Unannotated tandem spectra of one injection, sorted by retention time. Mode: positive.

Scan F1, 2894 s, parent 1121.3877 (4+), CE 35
strong (>30%): 1998.1409 1997.1864 1982.3256 1972.5780 1915.9407 1418.5537 1348.4364 1248.0762 1195.8778 1092.4186 1064.1418 1008.4949
medium (5-30%): 1991.3317 1937.4332 1512.1569 1267.0282 1151.7952 1073.7456

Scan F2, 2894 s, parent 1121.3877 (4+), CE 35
strong (>30%): 1996.2089 1993.2906 1988.7786 1971.0897 1937.0681
medium (5-30%): 1994.6434 1990.2599 1984.0438 1981.4231 1978.0759 1967.8702 1957.5159 1953.2440 1941.2411 1940.5597 1909.4042 1881.4094 1805.7155

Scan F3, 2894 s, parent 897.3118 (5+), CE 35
strong (>30%): 1999.1046 1995.1071 1990.5756 1983.5624 1981.8455 1967.3656 1962.5027 1958.1647 1956.6705 1945.4845 1931.4105 1907.9095 1902.8756
medium (5-30%): 1976.2831 1954.5138 1947.4259 1929.8230 873.9105

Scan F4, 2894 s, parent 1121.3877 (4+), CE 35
strong (>30%): 1991.5836 1989.5219 1418.6945 1348.6874 1248.3191 1196.1846 1092.5415 1064.2704 1008.7310
medium (5-30%): 1998.0115 1983.5326 1949.3827 1512.2195 1247.6790 1151.7848 1094.7551 1073.9093 898.6750

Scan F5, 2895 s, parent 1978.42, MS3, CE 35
strong (>30%): 1970.3428 1955.7942
medium (5-30%): 1974.3723 1967.0129 1963.1423 1958.4888 1957.2373 1953.5564 1952.0754 1942.9841 1940.0315 1938.5295 1927.9441 1925.9258 1917.5635 1906.9307 1887.8372 1820.3699

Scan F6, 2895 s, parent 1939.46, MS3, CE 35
strong (>30%): 1932.6016 1927.3577 1923.8354 1922.2312 1921.0002 1919.9534 1914.3394 1907.3901
medium (5-30%): 1935.6086 1919.2952 1913.7151 1893.1123 1886.6990 1859.1953 1849.2476 1836.8630 1831.0728 1781.7275

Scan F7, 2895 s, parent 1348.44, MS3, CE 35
strong (>30%): 1243.3511 1212.4236 1099.8651 723.1743
medium (5-30%): 1308.4689 1266.5529 1239.9619 1214.8357 1213.3979 1116.0233 842.5734 827.6599 810.7268 729.7883 628.8445
weak (<5%): 1277.3800

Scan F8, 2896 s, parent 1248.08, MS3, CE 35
strong (>30%): 1177.1006
medium (5-30%): 1212.8949 1177.8577 1168.1257 1158.1353 1144.9872 1112.2200 1051.6953 962.0298 915.9932 897.7772 720.8256 719.6124 409.1505
weak (<5%): 1112.8817 1098.9169

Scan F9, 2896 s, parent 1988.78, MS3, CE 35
strong (>30%): 1979.9683 1972.1189 1970.2307 1954.0642 1917.0803
medium (5-30%): 1984.4370 1969.1130 1964.0989 1958.3430 1956.8420 1939.9800 1938.7634 1937.1772 1930.7861 1915.7681 1912.3315 1870.9243 1841.1313

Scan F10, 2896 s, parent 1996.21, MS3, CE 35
strong (>30%): 1988.8513 1978.9192 1972.4985 1957.9084 1952.2810 1942.7986 1939.4485
medium (5-30%): 1992.5876 1983.6165 1977.1082 1974.1897 1957.2922 1955.7644 1943.9136 1919.0107 1862.5703 1849.2661 1823.1648

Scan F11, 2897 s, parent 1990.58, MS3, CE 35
strong (>30%): 1985.4192 1949.8271 1944.2551
medium (5-30%): 1980.9465 1979.2324 1978.2249 1974.2214 1972.3857 1970.3845 1962.5090 1961.7576 1957.2192 1950.5894 1935.3198 1922.5671 1908.0974 1902.5505
weak (<5%): 1986.8887

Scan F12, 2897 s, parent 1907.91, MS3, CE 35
strong (>30%): 1879.8096 1857.5254 1855.7048 1839.7231 1801.5801
medium (5-30%): 1900.3601 1897.5471 1894.9944 1890.7983 1888.9099 1884.5544 1858.7666 1849.0459 1834.9443 1821.6113 1803.9734 1796.3074 1684.8369

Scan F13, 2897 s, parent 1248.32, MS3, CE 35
strong (>30%): 1196.2960 1177.9482 1177.2734 1139.6453 1111.9410 1009.3215
medium (5-30%): 1215.1702 1179.4604 1171.2954 1144.6615 1098.3079 1041.4363 976.6047 932.7130 856.3530 849.3164 759.3489 410.3767

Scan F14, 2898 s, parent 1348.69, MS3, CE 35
strong (>30%): 1277.6880 1212.2473
medium (5-30%): 1315.5636 1309.9161 1283.1848 1278.6453 1271.3549 1239.8060 1230.4194 1196.0278 1169.2175 1105.2625 1079.4774 1020.5210 933.7963
weak (<5%): 1213.6450 1163.5466 975.9510

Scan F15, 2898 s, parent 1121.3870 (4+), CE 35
strong (>30%): 1930.2747 1898.4885 1348.4535 1248.0428 1195.9629 1092.3872 1073.9720 1008.5546
medium (5-30%): 1996.7268 1975.7950 1965.6935 1960.4760 1911.4972 1512.0477 1418.5110 1151.7751 1063.9175 898.6504

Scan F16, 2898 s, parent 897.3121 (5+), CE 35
strong (>30%): 1990.5013 1989.5359 1987.8544 1980.8225 1980.1864 1978.0548 1975.5569 1953.9889 1929.0079
medium (5-30%): 1997.2086 1994.5087 1992.9781 1984.7994 1972.0116 1961.9896 1935.6071 1907.2977 881.7828

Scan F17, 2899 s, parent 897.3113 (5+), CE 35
strong (>30%): 1064.1981 874.2681
medium (5-30%): 1995.8231 1990.7194 1986.0233 1972.3621 1966.5206 1958.5383 1248.5483 1130.8363 1111.6392 1092.4547 1011.5935 1008.7136 965.8857 881.7707 868.4974 831.0848

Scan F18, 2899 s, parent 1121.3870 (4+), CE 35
strong (>30%): 1998.5455 1994.6160 1348.1791
medium (5-30%): 1997.6471 1976.2341 1975.1403 1958.8132 1949.4432 1942.6652 1931.1615 1914.0458 1910.6746 1891.7224 1418.2423 1247.9305 1195.7231 1063.8907 1008.3901

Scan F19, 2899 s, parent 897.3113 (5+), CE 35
strong (>30%): 1999.9528 1988.1923 1976.7211 1973.4498 1936.4495 1935.0764
medium (5-30%): 1984.8668 1983.9211 1980.8372 1978.0702 1971.0458 1959.7673 1944.8436 1938.7035 1932.4135 1930.1184 1929.1000 1925.8116

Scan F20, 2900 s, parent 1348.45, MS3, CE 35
strong (>30%): 1277.8696 1212.3429
medium (5-30%): 1310.7223 1308.0278 1303.8831 1290.9639 1271.9441 1262.9412 1248.4167 1244.8306 1230.8257 1225.7355 1216.8600 1200.9298 1180.5491 1044.2495 784.6720 606.7126

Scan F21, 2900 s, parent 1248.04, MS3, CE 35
strong (>30%): 1177.2352
medium (5-30%): 1214.8501 1210.1731 1201.3220 1195.7388 1193.5773 1139.8008 1112.1289 1097.1157 1090.8257 1027.4232 1015.8141 976.0425 973.6752 929.0500 875.7240 719.7417
weak (<5%): 1145.5227

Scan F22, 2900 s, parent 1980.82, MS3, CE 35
strong (>30%): 1980.8159 1973.9426 1967.6914 1964.4480 1945.9084 1909.0217 1907.0425
medium (5-30%): 1977.7957 1976.5215 1975.1013 1968.5884 1961.7600 1958.6128 1945.1067 1938.1978 1918.1897 1884.4448 1852.6438

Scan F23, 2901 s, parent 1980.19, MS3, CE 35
strong (>30%): 1976.7168 1975.6370 1960.8503 1947.8245 1946.6919
medium (5-30%): 1978.5999 1966.6094 1959.1838 1939.3232 1931.1843 1923.4065 1921.0188 1907.2014 1898.0825 1896.7256 1896.0793 1895.3296 1826.4963

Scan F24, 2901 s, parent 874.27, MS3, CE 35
strong (>30%): 805.9894 797.4869
medium (5-30%): 858.3886 669.4352 512.0584 321.3521 264.0304

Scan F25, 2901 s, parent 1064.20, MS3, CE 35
strong (>30%): 711.6799 287.4155

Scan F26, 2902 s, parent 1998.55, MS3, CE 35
strong (>30%): 1995.9529 1995.3462 1988.7900 1987.4260 1980.4902 1979.7104 1976.2161 1965.0508 1924.0515
medium (5-30%): 1989.7280 1985.9163 1975.1960 1969.7642 1954.9006 1945.2434 1940.8354 1909.6394 1851.2800

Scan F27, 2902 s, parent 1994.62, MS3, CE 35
strong (>30%): 1992.1914 1981.8853 1979.7522 1968.6409 1940.4155
medium (5-30%): 1990.6055 1988.9104 1986.5667 1984.3359 1976.9324 1974.4141 1951.3420 1947.0710 1943.1755 1930.1428 1919.5754 1878.0762 1841.2290

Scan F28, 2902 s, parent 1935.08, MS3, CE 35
strong (>30%): 1927.5125 1919.4524 1918.4626 1915.4214 1895.1687 1889.4697 1886.0774 1877.7900 1841.2117 1838.3706
medium (5-30%): 1929.1570 1926.6863 1923.4038 1913.2153 1902.5251 1852.4458 1832.2168 1814.5542

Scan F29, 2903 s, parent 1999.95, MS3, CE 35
strong (>30%): 1998.0881 1990.9543 1977.6018 1963.6379
medium (5-30%): 1991.8826 1989.1179 1988.3499 1981.6821 1973.1873 1961.9314 1958.9177 1953.5852 1951.6680 1946.3450 1936.6370 1934.4993 1931.4739 1919.9893

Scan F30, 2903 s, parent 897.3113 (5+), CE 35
strong (>30%): 1999.1537 1995.4642 1991.1119 1988.8969 1984.8754 1975.8792 1970.5460 1969.3895 1911.8552
medium (5-30%): 1992.1467 1986.0334 1983.5133 1978.8497 1961.0149 1947.6683 1925.2244 1886.5183 874.2571

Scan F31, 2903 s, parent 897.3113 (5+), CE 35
strong (>30%): 1995.8319 1990.7073 1987.1598 1986.2821 1985.3885 1982.7223 1981.2057 1975.9001 1967.0997 1901.4797 1063.8776 873.9739
medium (5-30%): 1998.4777 1937.3235 1881.7626 1130.3300 1008.3281 868.3073

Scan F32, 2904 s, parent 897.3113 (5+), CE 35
strong (>30%): 1993.1620 1969.1194 1918.2255 1064.2211 874.2099 868.6131
medium (5-30%): 1992.0851 1991.4186 1988.4670 1987.1508 1983.5211 1966.5925 1964.3689 1910.6915 1111.9070 1092.5233 1011.7764 1008.3857

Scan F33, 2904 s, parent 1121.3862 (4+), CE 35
strong (>30%): 1983.1000 1971.3229 1348.5299 1248.0625 1195.9624 1092.4268 1064.1265 1008.5249
medium (5-30%): 1996.2343 1992.9084 1973.0466 1924.6633 1512.0746 1418.6346 1267.1006 1151.7961 1094.7521 898.6455

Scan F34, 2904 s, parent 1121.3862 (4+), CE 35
strong (>30%): 1944.0334 1348.8433 1248.3354 1196.1870 1064.2903 1008.6936
medium (5-30%): 1996.7472 1995.3429 1990.1005 1988.4490 1610.7106 1512.5140 1418.8075 1267.2673 1152.7816 1151.6943 1092.5476 1074.0844

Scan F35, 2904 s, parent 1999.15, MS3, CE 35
strong (>30%): 1993.2283 1989.4431 1984.3198 1982.7007 1973.7971 1953.5525 1947.1853
medium (5-30%): 1995.8914 1991.4607 1981.5715 1978.0471 1976.0825 1974.6707 1972.8718 1966.2380 1962.5691 1949.1086 1938.3560

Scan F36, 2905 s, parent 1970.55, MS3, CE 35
strong (>30%): 1954.4348 1945.5720
medium (5-30%): 1962.7214 1961.0750 1953.1633 1948.4480 1946.6055 1942.9919 1936.3074 1924.6599 1918.5803 1902.0935 1901.2305 1892.1829 1876.2629 1871.0264 1869.4978 1847.7798

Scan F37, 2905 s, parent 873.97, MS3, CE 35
strong (>30%): 830.6063 801.1055 672.6212
medium (5-30%): 835.3374 821.4257 769.4976 723.7263 687.9216 651.7933 466.7589

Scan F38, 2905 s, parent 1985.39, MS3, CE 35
strong (>30%): 1982.1943 1981.1899 1980.0347 1968.1406 1965.1982 1945.9829 1914.6824 1852.8547 1851.2036
medium (5-30%): 1979.2974 1977.7527 1969.8276 1962.5581 1957.3230 1952.2854 1902.4146 1865.3362 1864.6577

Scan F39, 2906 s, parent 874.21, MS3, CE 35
strong (>30%): 859.7914 624.8955 512.4825

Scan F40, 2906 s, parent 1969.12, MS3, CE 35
strong (>30%): 1966.5461 1962.0833 1959.4778 1949.8367 1946.0938 1918.9109 1917.5657 1907.1321
medium (5-30%): 1964.2009 1958.2498 1953.6917 1950.8376 1943.2981 1922.7461 1920.5786 1904.6604 1833.9817 1773.3909

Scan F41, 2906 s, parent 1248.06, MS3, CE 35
strong (>30%): 1177.3721 1139.7548 1016.4124
medium (5-30%): 1217.1552 1198.5081 1156.9266 1097.6697 1027.7017 968.2643 932.4996 833.4072 804.8337 736.3994 721.5996 719.3600 494.2572
weak (<5%): 1118.6368 587.2988

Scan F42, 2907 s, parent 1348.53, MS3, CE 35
strong (>30%): 1311.2429 1277.8726
medium (5-30%): 1317.5667 1312.7166 1212.2554 1200.1610 757.6390 507.5176

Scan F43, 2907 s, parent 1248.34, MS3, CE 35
strong (>30%): 1231.5942 1206.2847 1196.3541 1194.9807 1177.8530 1172.4050 1112.8409 1112.1350 933.1057 915.9094 911.5150 818.4037 720.4136 622.5649
medium (5-30%): 968.6830 920.6890 914.0027 830.2800

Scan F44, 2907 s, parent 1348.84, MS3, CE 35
strong (>30%): 1278.0284 1212.8506 1035.8295
medium (5-30%): 1298.7467 1279.7142 1278.6359 1272.1340 1264.0718 1263.0557 1160.1953 1137.5680 1125.7915 1120.7126 1032.8513 1031.9409 1010.5466 556.1647 501.4785

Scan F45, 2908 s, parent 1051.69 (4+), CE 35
strong (>30%): 1996.2150 1992.3927 1988.7936 1979.6449 1966.2249 1946.0319
medium (5-30%): 1999.0563 1994.7654 1990.3395 1981.6550 1973.5275 1969.0667 1958.7311 1957.2343 1952.7169 1942.7434 1929.8165 1892.8324

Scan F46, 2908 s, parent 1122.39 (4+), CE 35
strong (>30%): 1997.7483 1980.4735 1950.6930 1248.3279
medium (5-30%): 1999.3909 1996.4257 1994.9264 1993.9095 1990.4460 1982.8752 1975.8157 1974.9583 1965.2919 1932.8448 1911.1910 1824.5778 1348.8322 1196.4004

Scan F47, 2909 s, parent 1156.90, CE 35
strong (>30%): 1141.2972 1059.7765 1036.6947 1009.8750 983.8108
medium (5-30%): 1139.5029 1135.5243 1132.4738 1120.9672 1096.0554 1094.6725 1071.5059 1066.4626 1055.5446 982.0232 976.3329 891.4800 732.7322

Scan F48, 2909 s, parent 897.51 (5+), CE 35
strong (>30%): 1999.2223 1995.6794 1972.7131 1962.8212 1958.9349 1946.2937
medium (5-30%): 1996.9915 1994.8531 1991.8879 1989.3505 1977.3474 1973.7538 1960.4529 1954.0333 1944.8700 1943.4974 1940.8903 1784.2494

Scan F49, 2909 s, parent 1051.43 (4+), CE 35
strong (>30%): 1994.0033 1985.0070 1983.3009 1958.5624
medium (5-30%): 1998.5681 1997.6561 1996.6653 1991.2731 1986.8314 1979.4896 1975.6349 1971.7328 1964.4684 1963.1766 1942.5314 1928.9916 1896.9427 1893.5999

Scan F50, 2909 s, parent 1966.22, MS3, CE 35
strong (>30%): 1957.2800 1953.5979 1952.2688 1919.5930
medium (5-30%): 1963.3374 1962.4119 1956.0071 1951.0286 1949.3123 1944.4231 1930.9221 1928.4907 1914.7878 1911.4226 1909.8840 1894.5754 1851.6213 1846.6257

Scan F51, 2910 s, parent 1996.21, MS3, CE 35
strong (>30%): 1986.3577 1984.6030 1982.4084 1974.4880 1972.5730 1968.0078 1963.6064 1959.7078 1957.6877 1953.7148 1947.3899 1946.4551 1942.6321 1939.5195 1925.1165 1919.5557 1909.3889 1831.4185

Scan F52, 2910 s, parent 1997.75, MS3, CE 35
strong (>30%): 1994.6072 1991.6873 1970.0085 1958.4387 1942.2185 1935.2095
medium (5-30%): 1990.7551 1988.8669 1983.5713 1980.6545 1978.1692 1976.5930 1975.1831 1966.1926 1959.7502 1937.6267 1921.3005 1900.6553

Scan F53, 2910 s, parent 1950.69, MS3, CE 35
strong (>30%): 1944.1975 1941.1882 1937.8342 1919.9543 1913.4041 1907.2600 1900.6970 1895.0989
medium (5-30%): 1939.2153 1909.0879 1908.0161 1906.4875 1903.9856 1902.1003 1848.6086 1847.1643 1814.8354 1796.6680

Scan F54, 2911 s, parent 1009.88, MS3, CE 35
strong (>30%): 807.7048

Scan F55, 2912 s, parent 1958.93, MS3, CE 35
strong (>30%): 1953.3167 1939.0835 1902.6174 1898.1272 1897.3687 1880.8418
medium (5-30%): 1957.2874 1946.6113 1942.6853 1937.4473 1934.5745 1919.0735 1909.7922 1892.4197 1886.4214 1882.4966 1835.0200 1718.9333

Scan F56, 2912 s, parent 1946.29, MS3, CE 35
strong (>30%): 1939.0881 1938.3987 1936.2639 1913.1658 1908.1653 1896.8357 1845.2148 1825.8560 1812.8560
medium (5-30%): 1934.1575 1925.2839 1920.2278 1917.6931 1900.2808 1888.7424 1852.8391 1839.7378 1804.7864

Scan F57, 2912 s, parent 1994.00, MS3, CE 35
strong (>30%): 1986.1570 1978.1177 1975.9080 1975.2576 1970.7627 1962.9387 1961.5657 1947.6089 1934.0852
medium (5-30%): 1990.0430 1987.2502 1974.5881 1959.9006 1954.2839 1948.8550 1937.7668 1933.4253 1922.3445

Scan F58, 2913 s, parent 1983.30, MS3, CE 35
strong (>30%): 1979.9749 1969.2893 1945.0505 1940.9370 1920.1152 1889.3494
medium (5-30%): 1965.2141 1963.8867 1961.9182 1959.5378 1953.1716 1950.9773 1946.8293 1924.5862 1914.5791 1908.4460 1870.2839 1804.9480

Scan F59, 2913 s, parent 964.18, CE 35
strong (>30%): 947.5042 943.0608 937.5322 929.5955 919.2646 916.9872 894.4626 781.1718
medium (5-30%): 915.9135 904.3494 890.1086 883.0026 860.1687 767.5629 676.7819 672.2596 637.3366 617.3832

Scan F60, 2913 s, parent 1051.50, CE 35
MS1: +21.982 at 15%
strong (>30%): 1034.6998 1033.7543 964.3276 953.6473 855.1624 847.5311 705.5991 677.0009 448.2095 423.0922
medium (5-30%): 1009.1438 952.9860 938.8292 905.6251 873.7509 805.6937 780.3708 666.4573

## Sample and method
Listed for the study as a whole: food metagenome, blank sample
Instrument: LTQ-FT (Thermo Fisher Scientific)
This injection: food: Cheese (Parmesan); organism: food metagenome
Study: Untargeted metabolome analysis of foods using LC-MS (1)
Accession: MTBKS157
